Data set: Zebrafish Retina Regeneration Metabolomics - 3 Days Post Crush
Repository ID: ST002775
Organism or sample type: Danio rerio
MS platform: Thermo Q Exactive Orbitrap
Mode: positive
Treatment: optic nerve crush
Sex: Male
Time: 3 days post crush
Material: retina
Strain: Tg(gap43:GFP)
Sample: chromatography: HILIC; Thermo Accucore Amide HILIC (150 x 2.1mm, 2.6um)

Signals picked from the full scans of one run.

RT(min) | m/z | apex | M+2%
4.56 | 143.073 | 4.2e5 | -
4.56 | 117.057 | 4.1e5 | -
4.56 | 319.126 | 3.8e5 | -
4.56 | 174.972 | 1.9e5 | -
4.56 | 336.053 | 1.6e5 | -
4.56 | 254.824 | 1.4e5 | -
4.58 | 341.997 | 5.6e5 | -
4.58 | 419.974 | 5.1e5 | -
4.58 | 189.068 | 3.7e5 | -
4.58 | 176.961 | 3.4e5 | -
4.58 | 157.097 | 3.4e5 | -
4.58 | 223.027 | 3.0e5 | -
4.58 | 323.987 | 2.4e5 | -
4.58 | 153.054 | 1.9e5 | -
4.58 | 260.955 | 1.8e5 | -
4.58 | 293.106 | 1.6e5 | -
4.58 | 119.086 | 1.4e5 | -
4.58 | 90.056 | 1.3e5 | -
4.60 | 79.022 | 2.5e6 | -
4.60 | 184.073 | 2.2e6 | -
4.60 | 483.646 | 2.1e6 | -
4.60 | 362.986 | 1.0e6 | -
4.60 | 80.948 | 8.1e5 | -
4.60 | 295.165 | 7.1e5 | -
4.60 | 263.139 | 6.0e5 | -
4.60 | 220.025 | 4.8e5 | -
4.60 | 82.945 | 3.5e5 | -
4.60 | 290.189 | 3.4e5 | -
4.60 | 179.067 | 3.3e5 | -
4.60 | 399.257 | 3.0e5 | -
4.60 | 310.122 | 2.7e5 | -
4.60 | 256.821 | 2.5e5 | -
4.60 | 288.949 | 2.4e5 | -
4.60 | 456.792 | 2.1e5 | -
4.60 | 81.018 | 1.9e5 | -
4.60 | 162.022 | 1.7e5 | -
4.60 | 196.865 | 1.6e5 | -
4.60 | 304.248 | 1.4e5 | -
4.60 | 168.077 | 1.3e5 | -
4.60 | 118.086 | 1.3e5 | -
4.60 | 168.052 | 1.3e5 | -
4.62 | 227.079 | 2.6e6 | -
4.62 | 434.780 | 9.6e5 | -
4.62 | 255.091 | 8.6e5 | -
4.62 | 265.196 | 7.1e5 | -
4.62 | 244.154 | 6.8e5 | -
4.62 | 279.137 | 5.1e5 | -
4.62 | 159.113 | 5.0e5 | -
4.62 | 196.064 | 4.6e5 | -
4.62 | 362.759 | 4.1e5 | -
4.62 | 292.150 | 3.9e5 | -
4.62 | 249.061 | 3.5e5 | -
4.62 | 302.150 | 2.5e5 | -
4.62 | 158.154 | 2.3e5 | -
4.62 | 404.263 | 2.0e5 | -
4.62 | 288.289 | 1.9e5 | -
4.62 | 235.169 | 1.9e5 | -
4.62 | 138.906 | 1.8e5 | -
4.62 | 127.073 | 1.6e5 | -
4.62 | 156.138 | 1.2e5 | -
4.63 | 260.075 | 1.3e6 | -
4.63 | 210.062 | 1.1e6 | -
4.63 | 485.358 | 7.8e5 | -
4.63 | 172.101 | 7.8e5 | -
4.63 | 276.049 | 6.3e5 | -
4.63 | 399.592 | 3.9e5 | -
4.63 | 242.007 | 3.1e5 | -
4.63 | 262.140 | 2.6e5 | -
4.63 | 115.958 | 2.2e5 | -
4.63 | 78.034 | 2.0e5 | -
4.63 | 91.055 | 1.9e5 | -
4.63 | 338.341 | 1.9e5 | -
4.63 | 247.227 | 1.9e5 | -
4.63 | 136.062 | 1.5e5 | -
4.63 | 206.067 | 1.5e5 | -
4.63 | 213.185 | 1.5e5 | -
4.63 | 113.059 | 1.3e5 | -
4.63 | 126.114 | 1.2e5 | -
4.65 | 256.850 | 1.3e6 | -
4.65 | 188.068 | 1.0e6 | -
4.65 | 97.075 | 5.5e5 | -
4.65 | 106.087 | 5.5e5 | -
4.65 | 211.996 | 4.4e5 | -
4.65 | 202.033 | 4.3e5 | -
4.65 | 232.044 | 3.8e5 | -
4.65 | 139.052 | 3.5e5 | -
4.65 | 406.785 | 2.6e5 | -
4.65 | 215.067 | 2.2e5 | -
4.65 | 137.060 | 1.8e5 | -
4.65 | 111.056 | 1.5e5 | -
4.67 | 351.243 | 2.2e6 | -
4.67 | 172.109 | 1.9e6 | -
4.67 | 262.177 | 1.2e6 | -
4.67 | 526.361 | 7.3e5 | -
4.67 | 103.055 | 6.4e5 | -
4.67 | 196.108 | 4.6e5 | -
4.67 | 190.014 | 3.0e5 | -
4.67 | 291.070 | 2.7e5 | -
4.67 | 319.284 | 2.6e5 | -
4.67 | 253.180 | 2.3e5 | -
